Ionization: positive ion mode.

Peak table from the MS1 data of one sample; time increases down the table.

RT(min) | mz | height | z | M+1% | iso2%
11.29 | 284.910 | 3.8e1 | - | - | -
11.30 | 391.269 | 3.6e1 | - | - | -
11.31 | 140.995 | 6.6e1 | - | - | -
11.33 | 521.341 | 4.7e1 | - | - | -
11.35 | 672.311 | 3.6e1 | - | - | -
11.36 | 545.349 | 3.8e1 | - | - | -
11.37 | 527.331 | 4.7e1 | - | - | -
11.37 | 599.411 | 5.9e1 | - | - | -
11.38 | 243.884 | 1.1e2 | - | - | -
11.38 | 147.934 | 9.6e1 | - | - | -
11.40 | 149.023 | 5.8e1 | - | - | -
11.42 | 689.400 | 5.1e1 | 1 | 36 | -
11.42 | 649.406 | 3.8e1 | 1 | 66 | -
11.42 | 125.965 | 3.5e1 | - | - | -
11.42 | 477.195 | 3.4e1 | 2 | 63 | -
11.44 | 137.965 | 3.5e1 | - | - | -
11.44 | 672.304 | 3.4e1 | - | - | -
11.46 | 140.952 | 5.4e1 | - | - | -
11.46 | 527.330 | 4.7e1 | - | - | -
11.47 | 140.998 | 5.4e1 | - | - | -
11.47 | 245.880 | 5.1e1 | - | - | -
11.47 | 633.411 | 3.5e1 | - | - | -
11.48 | 545.351 | 3.3e1 | - | - | -
11.48 | 149.026 | 4.9e1 | - | - | -
11.49 | 672.295 | 3.5e1 | - | - | -
11.51 | 133.976 | 3.5e1 | - | - | -
11.53 | 583.410 | 5.2e1 | - | - | -
11.53 | 649.412 | 3.9e1 | - | - | -
11.53 | 140.993 | 7.5e1 | - | - | -
11.56 | 478.298 | 4.5e1 | - | - | -
11.58 | 245.878 | 5.2e1 | - | - | -
11.58 | 101.965 | 5.0e1 | - | - | -
11.58 | 140.952 | 4.1e1 | - | - | -
11.58 | 223.988 | 3.4e1 | - | - | -
11.59 | 689.388 | 6.0e1 | - | - | -
11.60 | 147.932 | 8.7e1 | - | - | -
11.60 | 507.268 | 3.5e1 | - | - | -
11.61 | 613.402 | 3.5e1 | - | - | -
11.62 | 527.332 | 4.3e1 | - | - | -
11.64 | 447.276 | 3.4e1 | - | - | -
11.67 | 184.986 | 1.3e2 | - | - | -
11.68 | 101.967 | 6.0e1 | - | - | -
11.68 | 583.416 | 5.4e1 | - | - | -
11.69 | 147.934 | 1.0e2 | - | - | -
11.69 | 428.373 | 7.4e1 | - | - | -
11.69 | 186.980 | 6.2e1 | - | - | -
11.69 | 545.344 | 4.0e1 | - | - | -
11.70 | 145.956 | 7.9e1 | - | - | -
11.70 | 137.968 | 3.4e1 | - | - | -
11.73 | 489.262 | 5.3e1 | - | - | -
11.75 | 154.967 | 5.9e1 | - | - | -
11.78 | 489.253 | 4.5e1 | - | - | -
11.80 | 140.952 | 5.1e1 | - | - | -
11.82 | 599.417 | 7.1e1 | 1 | 54 | -
11.84 | 454.292 | 9.8e1 | - | - | -
11.85 | 427.710 | 3.3e1 | - | - | -
11.86 | 101.508 | 8.9e1 | - | - | -
11.86 | 428.368 | 6.5e1 | - | - | -
11.86 | 529.247 | 3.3e1 | - | - | -
11.86 | 583.411 | 4.9e1 | - | - | -
11.86 | 497.335 | 4.7e1 | - | - | -
11.86 | 655.277 | 4.3e1 | - | - | -
11.86 | 775.474 | 3.4e1 | - | - | -
11.88 | 489.262 | 4.4e1 | - | - | -
11.89 | 428.206 | 4.7e1 | - | - | -
11.89 | 639.273 | 3.7e1 | - | - | -
11.91 | 427.204 | 8.5e1 | 2 | 52 | -
11.91 | 515.336 | 3.9e1 | - | - | -
11.92 | 615.404 | 4.1e1 | - | - | -
11.93 | 243.884 | 1.1e2 | - | - | -
11.94 | 100.012 | 1.2e2 | - | - | -
11.94 | 599.422 | 8.1e1 | - | - | -
11.94 | 277.177 | 7.0e1 | - | - | -
11.94 | 775.458 | 3.9e1 | - | - | -
11.95 | 677.381 | 3.3e1 | - | - | -
11.96 | 141.981 | 3.8e1 | - | - | -
11.97 | 656.277 | 3.7e1 | - | - | -
11.97 | 142.992 | 3.4e1 | - | - | -
11.97 | 154.968 | 5.5e1 | - | - | -
11.98 | 140.989 | 9.1e1 | - | - | -
11.98 | 657.292 | 4.3e1 | - | - | -
11.98 | 844.490 | 3.4e1 | - | - | -
11.99 | 277.182 | 5.9e1 | 1 | 24 | -
11.99 | 523.244 | 3.3e1 | - | - | -
12.01 | 428.204 | 3.8e1 | 1 | 42 | -
12.02 | 140.952 | 4.9e1 | - | - | -
12.02 | 687.282 | 4.1e1 | - | - | -
12.02 | 776.463 | 3.3e1 | - | - | -
12.02 | 674.291 | 6.0e1 | - | - | -
12.03 | 184.985 | 1.3e2 | - | - | -
12.03 | 791.451 | 4.2e1 | - | - | -
12.03 | 475.310 | 4.1e1 | - | - | -
12.04 | 245.880 | 5.5e1 | - | - | -
12.04 | 631.400 | 3.5e1 | - | - | -
12.05 | 614.406 | 3.9e1 | - | - | -
12.05 | 717.418 | 3.6e1 | - | - | -
12.05 | 677.391 | 3.4e1 | - | - | -
12.06 | 515.337 | 5.0e1 | - | - | -
12.06 | 523.249 | 3.9e1 | - | - | -
12.07 | 674.281 | 9.3e1 | - | - | -
